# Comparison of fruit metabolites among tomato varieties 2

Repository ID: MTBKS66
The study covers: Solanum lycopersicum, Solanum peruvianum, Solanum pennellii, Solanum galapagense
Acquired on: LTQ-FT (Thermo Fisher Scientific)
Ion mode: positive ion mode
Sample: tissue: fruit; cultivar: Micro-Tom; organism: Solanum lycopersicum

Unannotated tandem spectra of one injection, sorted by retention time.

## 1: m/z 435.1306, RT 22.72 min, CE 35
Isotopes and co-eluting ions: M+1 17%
strong (>30%): 273.1524
medium (5-30%): 417.1007 425.6630 398.7462 172.9991
weak (<5%): 391.1798 345.2451 276.9341 258.9330 385.7651

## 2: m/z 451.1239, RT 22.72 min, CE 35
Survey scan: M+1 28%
strong (>30%): 289.0493

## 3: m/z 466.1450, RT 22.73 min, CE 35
strong (>30%): 304.0906 303.0851
medium (5-30%): 431.0241 448.9198 448.0570 201.1969 412.9698 430.3983
weak (<5%): 384.7317

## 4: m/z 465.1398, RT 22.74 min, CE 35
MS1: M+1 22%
strong (>30%): 303.1861
medium (5-30%): 447.0866

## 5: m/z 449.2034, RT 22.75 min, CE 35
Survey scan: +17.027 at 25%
strong (>30%): 287.0962 417.3277 184.0873 431.3875 397.2840 344.0271 298.1681
medium (5-30%): 358.7157 426.0536 247.2569

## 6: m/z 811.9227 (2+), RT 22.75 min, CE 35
strong (>30%): 737.1518 680.7455
medium (5-30%): 788.9594 737.8714 1166.5084 723.3116 681.4264 680.0386 1165.5535 794.0128

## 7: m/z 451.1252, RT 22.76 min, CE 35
strong (>30%): 289.1555

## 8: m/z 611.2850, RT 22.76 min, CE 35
strong (>30%): 450.2378 399.2744 398.2850 449.2554 579.2961 397.2313
medium (5-30%): 448.1570 438.1057 195.0673 366.1737

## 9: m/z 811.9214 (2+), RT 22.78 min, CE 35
strong (>30%): 737.1133 680.9269
medium (5-30%): 737.9586 680.1778 789.0128 1165.5999 723.4461 1166.6202 667.0131 666.1484

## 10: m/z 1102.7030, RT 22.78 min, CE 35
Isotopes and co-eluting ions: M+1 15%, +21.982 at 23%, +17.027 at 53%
strong (>30%): 666.2678 1084.5851 665.2170
medium (5-30%): 1044.5542 486.2620 648.2589 485.2334 647.3505 971.5142 893.4259

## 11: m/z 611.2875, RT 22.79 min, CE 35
strong (>30%): 450.2919 399.2398 449.2203 398.2366 579.2081 397.1886
medium (5-30%): 448.1714 367.2548 195.1166 438.2449

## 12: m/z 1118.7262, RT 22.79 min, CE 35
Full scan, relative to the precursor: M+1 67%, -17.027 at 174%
strong (>30%): 604.8666 956.9209 785.3700 1100.5259 418.2673 560.2915 872.6539 954.4044 810.4120 794.1362

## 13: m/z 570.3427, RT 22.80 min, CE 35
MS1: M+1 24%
strong (>30%): 184.1048 552.2990 452.2111 541.5121 534.3283
medium (5-30%): 434.3459 561.2822 516.4020 492.0664 539.5659

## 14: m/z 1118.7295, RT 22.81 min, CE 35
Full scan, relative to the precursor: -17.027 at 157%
strong (>30%): 1077.2710 1050.7592 939.7595 849.2463
medium (5-30%): 1103.7736 382.4073 1062.7128 933.0553 1031.3206 367.2762

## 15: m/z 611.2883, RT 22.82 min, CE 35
strong (>30%): 450.2202 399.2004 449.2057 398.2273 579.1997 397.1858
medium (5-30%): 448.2914 367.2674 438.1362 196.1192

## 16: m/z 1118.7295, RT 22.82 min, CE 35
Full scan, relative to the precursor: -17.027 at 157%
strong (>30%): 1086.0264 1082.0742 1069.1201 938.5953 694.3211
medium (5-30%): 689.9115 1001.5750 954.6414 666.2879 794.4963

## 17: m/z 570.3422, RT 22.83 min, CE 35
strong (>30%): 184.0652 552.2692 541.5208 452.1951 534.2732
medium (5-30%): 561.5724 434.2632 506.0424 539.2966 482.9733

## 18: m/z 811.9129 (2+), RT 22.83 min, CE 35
strong (>30%): 737.4518 680.9991
medium (5-30%): 736.6459 680.2928 788.8621 723.3854 794.1752 1166.5576 1165.6792 666.8214

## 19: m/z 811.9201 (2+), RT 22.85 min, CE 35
strong (>30%): 737.5633 736.8793 680.9125 789.0020 680.1485
medium (5-30%): 1166.4861 723.5104 666.8604 1165.5427 793.9857

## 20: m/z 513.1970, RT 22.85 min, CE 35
strong (>30%): 247.1614 495.2014 476.9883 264.9937
medium (5-30%): 494.3633 229.1063 423.2540 469.1439 504.0772 445.1072

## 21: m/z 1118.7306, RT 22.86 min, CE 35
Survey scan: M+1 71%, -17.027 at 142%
strong (>30%): 1082.5200 1081.7994 785.5665 595.8306 776.4171 531.3018
medium (5-30%): 696.4822 703.0262 681.5535 914.2590

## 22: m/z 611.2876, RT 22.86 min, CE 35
strong (>30%): 450.3246 399.2321 398.2324 449.2247 579.2513 397.2121
medium (5-30%): 448.2019 195.1070 438.2451 367.3384

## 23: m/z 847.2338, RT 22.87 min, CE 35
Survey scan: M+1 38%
strong (>30%): 303.0833
medium (5-30%): 685.1674 539.2122 700.8572 464.8854 345.0768 610.9725 448.9442 581.0955 828.8711

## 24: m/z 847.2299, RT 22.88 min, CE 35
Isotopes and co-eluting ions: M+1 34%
strong (>30%): 303.1919 701.0814 685.1790
medium (5-30%): 539.1461 465.0662 772.2137 829.1190 345.1886 580.9650 449.1061

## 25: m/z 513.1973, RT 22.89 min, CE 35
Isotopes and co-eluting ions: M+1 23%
strong (>30%): 247.0745 265.0136 476.7566
medium (5-30%): 494.5259 229.0690 495.2133 431.7059 187.2295 213.2575 466.9228

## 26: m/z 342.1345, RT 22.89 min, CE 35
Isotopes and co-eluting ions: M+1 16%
strong (>30%): 222.1024 325.1016
medium (5-30%): 205.0908 324.1017
weak (<5%): 204.0761 147.0439

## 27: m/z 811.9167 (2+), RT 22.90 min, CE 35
strong (>30%): 737.4971 680.9427 736.7557
medium (5-30%): 680.1251 788.9561 794.1472 667.0074 723.4424 1166.4696 1165.5066

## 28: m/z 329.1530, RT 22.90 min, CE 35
strong (>30%): 240.0549 208.2078
medium (5-30%): 311.1150

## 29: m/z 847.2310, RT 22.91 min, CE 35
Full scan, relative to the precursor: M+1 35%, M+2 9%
strong (>30%): 303.0509 701.0948 684.7503 829.1400
medium (5-30%): 539.1070 616.5935 464.6669 685.5743 465.3135 581.0865

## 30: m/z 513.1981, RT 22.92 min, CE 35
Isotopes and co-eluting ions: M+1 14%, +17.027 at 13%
strong (>30%): 247.2097 264.9117 477.0203
medium (5-30%): 229.1895 495.4026 201.2355 423.0997 469.2028 187.1525 351.0923

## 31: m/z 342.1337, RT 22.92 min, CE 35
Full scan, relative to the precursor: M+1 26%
strong (>30%): 222.1111 325.0502
medium (5-30%): 205.1069
weak (<5%): 204.0861 147.0277

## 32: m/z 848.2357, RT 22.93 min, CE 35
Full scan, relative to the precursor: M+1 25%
strong (>30%): 830.2214 304.1669 686.4301 702.2327 540.1893 303.1934 794.1298 539.0974 560.2108 817.4277

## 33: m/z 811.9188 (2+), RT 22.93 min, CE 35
strong (>30%): 737.4638 680.9926
medium (5-30%): 680.2842 736.6625 788.9354 1165.6213 666.7363 723.3510 1166.5403 1223.5520

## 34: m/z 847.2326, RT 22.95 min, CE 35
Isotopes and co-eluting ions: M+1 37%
strong (>30%): 303.1434 685.1523 701.0685 465.0190 666.9447
medium (5-30%): 828.8163 449.1999 803.1160 491.1487 708.4525

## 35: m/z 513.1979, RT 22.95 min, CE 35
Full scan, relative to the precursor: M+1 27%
strong (>30%): 247.2328 264.8772 495.0170 476.9337
medium (5-30%): 228.9792 432.2260 184.1863 424.6699 459.1797 187.1466

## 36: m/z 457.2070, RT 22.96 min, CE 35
strong (>30%): 209.2355 439.0279
medium (5-30%): 191.1846 151.1705 165.0979 421.0609 149.1756
weak (<5%): 395.1523

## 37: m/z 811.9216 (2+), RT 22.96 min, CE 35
strong (>30%): 737.6029 736.8542 680.9462 788.9570
medium (5-30%): 680.1190 1166.5059 723.1823 1165.5469 666.6251 794.4775

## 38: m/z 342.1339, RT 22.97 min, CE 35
strong (>30%): 222.0661 325.0558
medium (5-30%): 205.0900 273.9503
weak (<5%): 204.1006 283.1668

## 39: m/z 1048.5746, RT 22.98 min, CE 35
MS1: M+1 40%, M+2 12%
strong (>30%): 1030.5245
weak (<5%): 916.5181

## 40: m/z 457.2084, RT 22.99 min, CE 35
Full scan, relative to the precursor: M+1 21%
strong (>30%): 439.1884 165.2099 151.0814 421.1776
medium (5-30%): 193.0632 377.1642 191.1835 375.9395 395.1773 448.7253

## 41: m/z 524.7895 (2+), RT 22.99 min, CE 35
strong (>30%): 506.1746 481.2204 507.2615 488.1542 434.8282 391.6180
medium (5-30%): 444.0179 489.3232 349.2186 405.5925

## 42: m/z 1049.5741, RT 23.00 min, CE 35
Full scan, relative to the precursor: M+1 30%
strong (>30%): 1031.5391

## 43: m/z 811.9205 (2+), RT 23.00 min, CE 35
strong (>30%): 737.4540 680.7422 736.6769
medium (5-30%): 788.9655 1166.5416 666.6157 679.9379 1165.5846 723.3798 794.4437

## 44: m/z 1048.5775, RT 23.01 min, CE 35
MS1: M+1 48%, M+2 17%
strong (>30%): 1030.4749
weak (<5%): 916.4470 1031.5154

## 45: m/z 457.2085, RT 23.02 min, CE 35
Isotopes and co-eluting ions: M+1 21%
strong (>30%): 209.2494
medium (5-30%): 151.1919 165.0767 438.9303
weak (<5%): 191.0870 149.1927 421.2310

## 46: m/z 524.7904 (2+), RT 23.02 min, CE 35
strong (>30%): 506.2039 507.3077
medium (5-30%): 385.2980 464.9930 362.1702 443.4955 489.1646 481.2711 383.1998 516.2879

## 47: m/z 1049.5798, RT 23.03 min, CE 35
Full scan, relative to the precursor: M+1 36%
strong (>30%): 1031.5117
weak (<5%): 917.5576

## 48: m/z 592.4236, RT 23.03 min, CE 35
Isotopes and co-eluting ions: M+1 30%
strong (>30%): 574.4066
medium (5-30%): 255.2542 575.4677

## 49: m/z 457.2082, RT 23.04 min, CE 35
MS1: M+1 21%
strong (>30%): 209.1251
medium (5-30%): 151.0869 165.1372
weak (<5%): 439.1141 421.1249 193.2284 149.1248

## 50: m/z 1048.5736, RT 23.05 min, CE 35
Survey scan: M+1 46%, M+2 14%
strong (>30%): 1030.5208
weak (<5%): 1031.4858 916.4431

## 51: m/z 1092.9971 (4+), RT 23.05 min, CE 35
strong (>30%): 1418.8986 1381.2781
medium (5-30%): 1412.9496 1060.0560 1051.4019 1064.2325 1057.5022 1375.2734 1055.4713 1053.1133

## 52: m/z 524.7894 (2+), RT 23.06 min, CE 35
strong (>30%): 506.1168 507.0992 481.2424 285.1003
medium (5-30%): 488.2857 383.3845 385.1761 489.1256 359.2629 494.2870

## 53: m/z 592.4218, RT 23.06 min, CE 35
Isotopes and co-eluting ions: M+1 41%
strong (>30%): 574.4388
weak (<5%): 575.3773

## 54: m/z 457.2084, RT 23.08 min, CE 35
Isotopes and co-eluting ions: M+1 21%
strong (>30%): 209.1814
medium (5-30%): 151.1863 438.9453 421.2003
weak (<5%): 149.1915 193.2217 191.2024

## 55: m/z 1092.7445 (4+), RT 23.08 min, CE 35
strong (>30%): 1418.9489 1381.2288
medium (5-30%): 1064.4895 1060.1639 1057.4230 1055.7815 1375.3455 1053.3423 1369.6764 1364.0487

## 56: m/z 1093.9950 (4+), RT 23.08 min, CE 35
strong (>30%): 1419.5599 1381.9402
medium (5-30%): 1064.8926 1060.5870 1375.7709 1413.5483 1056.1870 1381.2688 1053.5825 1057.9617

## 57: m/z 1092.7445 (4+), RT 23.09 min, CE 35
strong (>30%): 1418.5394 1380.8954 1059.8145 1064.3015
medium (5-30%): 1055.5762 1412.6866 1375.2108 1035.9285 1057.1592 1371.1088

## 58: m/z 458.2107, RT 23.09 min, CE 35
strong (>30%): 210.1291 209.1280
medium (5-30%): 439.8156 440.4274 152.1564 396.1209 165.1809 422.2719 151.0160 414.3399

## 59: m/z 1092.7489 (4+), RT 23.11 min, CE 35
strong (>30%): 1419.0609 1381.2222 1064.4281 1060.1729
medium (5-30%): 1413.3715 1375.6594 1418.4060 1053.0957 1369.8324 1403.9135

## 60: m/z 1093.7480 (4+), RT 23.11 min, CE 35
strong (>30%): 1419.2552 1413.4615
medium (5-30%): 1064.8934 1060.3478 1381.9193 1057.9434 1419.9867 1381.2130 1369.9817 1036.6495

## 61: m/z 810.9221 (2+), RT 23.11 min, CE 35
strong (>30%): 736.2556 736.9799 680.0640 1164.4705 788.0330
medium (5-30%): 722.5911 666.0987 1165.4597 1221.5021 680.9479

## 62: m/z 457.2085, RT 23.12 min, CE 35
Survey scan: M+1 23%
strong (>30%): 209.1840
medium (5-30%): 151.1817 439.3902 191.1266 395.1249 421.3030
weak (<5%): 411.0457 207.2049 440.3749 447.9411

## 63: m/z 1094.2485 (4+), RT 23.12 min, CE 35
strong (>30%): 1419.7725
medium (5-30%): 1060.6705 1381.8938 1376.3781 1065.2122 1058.0706 1053.8025 1413.7260 1056.1038 1414.4445

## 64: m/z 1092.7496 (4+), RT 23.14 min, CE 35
strong (>30%): 1418.9537
medium (5-30%): 1381.1179 1413.3080 1057.5104 1064.6459 1036.1898 1059.8083 1051.3472 1364.0935 1381.7245

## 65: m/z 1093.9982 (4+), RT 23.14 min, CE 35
strong (>30%): 1419.4814 1381.8519
medium (5-30%): 1060.5927 1064.9790 1056.1179 1058.1416 1414.1609 1413.3156 1375.7617 1370.1342

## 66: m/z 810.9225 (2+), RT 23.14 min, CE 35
strong (>30%): 736.9719 736.2806 679.8233 680.4402 1164.5010 788.0809
medium (5-30%): 666.0930 722.3340 1065.4102 1165.5026

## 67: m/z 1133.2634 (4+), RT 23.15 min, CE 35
strong (>30%): 1091.5123 1112.7848 1455.2489 1454.6420 1087.1211 1084.1783 1417.0476 1116.1775 1079.8120
medium (5-30%): 1466.9208

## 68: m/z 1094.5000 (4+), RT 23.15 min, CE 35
strong (>30%): 1419.9608 1065.2205
medium (5-30%): 1060.8243 1382.4357 1376.2137 1414.5377 1413.7311 1056.5414 1058.3145 1381.7109

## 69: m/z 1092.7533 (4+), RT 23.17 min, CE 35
strong (>30%): 1419.1132 1381.2799 1418.4691 1064.4952 1060.0764 1412.8938
medium (5-30%): 1057.4418 1053.1787 1375.7256 1364.4763

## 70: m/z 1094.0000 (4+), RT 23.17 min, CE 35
strong (>30%): 1419.5300 1064.8475
medium (5-30%): 1060.5275 1413.7468 1382.0934 1381.4071 1057.8875 1375.9333 1053.5433 1056.3818

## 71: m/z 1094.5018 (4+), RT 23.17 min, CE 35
strong (>30%): 1419.9272 1381.9650 1060.9148
medium (5-30%): 1065.1387 1414.0814 1056.3230 1382.7020 1376.3922 1058.0541 1053.9016

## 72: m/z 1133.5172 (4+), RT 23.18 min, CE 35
strong (>30%): 1112.7449 1091.3939 1455.0378 1115.7611 1087.1730 1100.7355
medium (5-30%): 1417.2599 1084.1257 1467.0927 1082.6874

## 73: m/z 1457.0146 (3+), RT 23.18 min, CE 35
strong (>30%): 1418.6475 1412.9316
medium (5-30%): 1406.8901 1380.9595 1409.6843 1403.2762 1404.0419 1374.7249 1331.5664 1369.1313

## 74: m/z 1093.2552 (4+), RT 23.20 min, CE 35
strong (>30%): 1418.9025 1381.2406 1064.6360
medium (5-30%): 1060.0806 1055.5225 1338.0712 1057.5005 1413.1484 1407.2904 1375.6227

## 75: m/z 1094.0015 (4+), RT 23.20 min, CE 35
strong (>30%): 1419.5485
medium (5-30%): 1413.5519 1060.7352 1064.9508 1381.6039 1057.8970 1053.3778 1382.2487 1375.8468 1385.7235

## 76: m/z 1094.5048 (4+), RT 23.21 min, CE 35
strong (>30%): 1419.9235 1065.1029 1060.7986 1413.9307
medium (5-30%): 1382.4061 1381.7637 1056.3329 1376.1699 1053.7737 1058.1724

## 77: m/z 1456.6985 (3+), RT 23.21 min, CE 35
strong (>30%): 1418.8927 1412.9224
medium (5-30%): 1403.6746 1406.9521 1409.4485 1381.4141 1375.3445 1413.7622 1400.8623 1386.3944

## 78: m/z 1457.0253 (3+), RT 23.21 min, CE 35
strong (>30%): 1418.6368 1412.6619
medium (5-30%): 1406.6454 1380.5164 1401.1912 1403.2600 1375.1421 1368.9421 1371.5752 1366.0706

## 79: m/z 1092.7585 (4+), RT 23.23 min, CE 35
strong (>30%): 1418.8119 1381.2838 1060.1108
medium (5-30%): 1064.5436 1375.2203 1419.5396 1052.9022 1412.9558 1055.7787 1363.8632

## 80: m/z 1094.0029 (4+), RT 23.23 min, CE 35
strong (>30%): 1419.5425 1381.8217 1060.5129
medium (5-30%): 1056.1147 1057.4866 1064.5728 1376.1027 1413.3236 1051.7341 1375.3986

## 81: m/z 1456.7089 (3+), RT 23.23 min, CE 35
strong (>30%): 1418.6000 1406.8625
medium (5-30%): 1413.0852 1412.4771 1409.5352 1381.0532 1369.6882 1322.4103 1403.5327 1342.0417

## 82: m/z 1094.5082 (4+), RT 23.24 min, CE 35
strong (>30%): 1420.1990 1382.2220 1419.4752
medium (5-30%): 1060.8303 1065.1489 1370.6871 1413.9385 1054.0023 1376.3522 1058.2131

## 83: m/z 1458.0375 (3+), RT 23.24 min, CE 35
strong (>30%): 1419.1923 1413.1527
medium (5-30%): 1401.4611 1381.0486 1375.3293 1407.2732 1404.0336 1408.2285 1409.6382 1413.8663

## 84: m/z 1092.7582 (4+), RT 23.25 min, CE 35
strong (>30%): 1419.0072 1381.0890
medium (5-30%): 1060.2825 1412.8674 1375.2245 1057.4680 1369.4047 1364.7451 1053.0283 1055.5696

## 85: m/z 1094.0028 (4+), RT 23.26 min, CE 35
strong (>30%): 1419.4694
medium (5-30%): 1381.6379 1065.0472 1060.4497 1375.9633 1413.2931 1053.6067 1414.0699 1364.9600 1338.2084

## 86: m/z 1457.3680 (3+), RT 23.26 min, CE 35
strong (>30%): 1419.0328 1418.3666 1412.7003 1406.8328
medium (5-30%): 1403.4474 1374.9310 1401.2825 1408.9390 1360.5586 1394.2922

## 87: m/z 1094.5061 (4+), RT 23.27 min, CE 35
strong (>30%): 1419.6689 1420.3071 1382.3182 1065.0236 1060.8778
medium (5-30%): 1413.9221 1058.1938 1053.8446 1056.3828 1376.2994

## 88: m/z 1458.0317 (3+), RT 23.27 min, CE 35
strong (>30%): 1419.4385 1413.0802 1418.7880 1413.8511 1409.9070
medium (5-30%): 1364.2300 1403.9220 1382.1047 1381.3051 1395.8167

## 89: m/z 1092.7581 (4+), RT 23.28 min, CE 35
strong (>30%): 1418.9366
medium (5-30%): 1064.3250 1059.9678 1381.5079 1057.6021 1413.3573 1375.2921 1055.6853 1053.2800 1369.6108

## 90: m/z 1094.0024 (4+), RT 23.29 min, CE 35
strong (>30%): 1419.4481
medium (5-30%): 1381.4419 1382.1205 1060.5969 1064.9198 1056.3145 1413.4794 1057.7999 1369.8658 1420.1913

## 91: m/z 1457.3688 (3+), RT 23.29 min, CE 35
strong (>30%): 1418.6235 1412.9973 1412.3865
medium (5-30%): 1380.7817 1406.8116 1374.8948 1369.1866 1401.3297 1409.2095 1337.4438

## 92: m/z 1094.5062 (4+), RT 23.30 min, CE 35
strong (>30%): 1420.1404 1065.1608 1414.4630
medium (5-30%): 1382.3685 1419.3944 1370.5760 1058.2900 1056.4983 1060.9634 1381.6018

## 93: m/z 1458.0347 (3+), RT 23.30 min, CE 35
strong (>30%): 1419.1771 1413.5659 1412.9604
medium (5-30%): 1407.7850 1381.4397 1409.4736 1375.9541 1347.7771 1332.2358 1410.1602

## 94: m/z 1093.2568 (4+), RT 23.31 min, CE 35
strong (>30%): 1419.0288
medium (5-30%): 1059.9622 1381.1348 1375.6012 1407.6665 1053.0775 1409.5536 1064.1940 1364.2404 1413.4790

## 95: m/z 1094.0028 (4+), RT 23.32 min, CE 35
strong (>30%): 1419.7410 1381.7450 1065.0613 1060.6344 1419.1300
medium (5-30%): 1375.7626 1414.2130 1057.6045 1413.4303 1053.4646

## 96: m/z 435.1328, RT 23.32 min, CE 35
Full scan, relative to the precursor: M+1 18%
strong (>30%): 273.1399
medium (5-30%): 417.1391 399.1382
weak (<5%): 296.9008 191.1944

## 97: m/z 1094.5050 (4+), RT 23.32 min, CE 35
strong (>30%): 1420.1237 1382.2189 1419.4194
medium (5-30%): 1065.3136 1413.8761 1060.9082 1058.0627 1376.0007 1053.8411 1056.4612

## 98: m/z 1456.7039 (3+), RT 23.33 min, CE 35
strong (>30%): 1418.7252 1412.8048
medium (5-30%): 1406.9116 1381.1001 1409.5082 1375.1577 1403.5243 1401.0037 1398.0532 1363.5796

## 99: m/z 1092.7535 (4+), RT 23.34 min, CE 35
strong (>30%): 1418.9204 1380.9767 1375.2345 1064.5000
medium (5-30%): 1413.0085 1059.9169 1055.7708 1057.3242 1052.8501 1381.6500

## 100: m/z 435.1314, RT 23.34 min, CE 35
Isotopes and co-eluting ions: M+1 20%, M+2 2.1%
strong (>30%): 273.0612
medium (5-30%): 417.1753
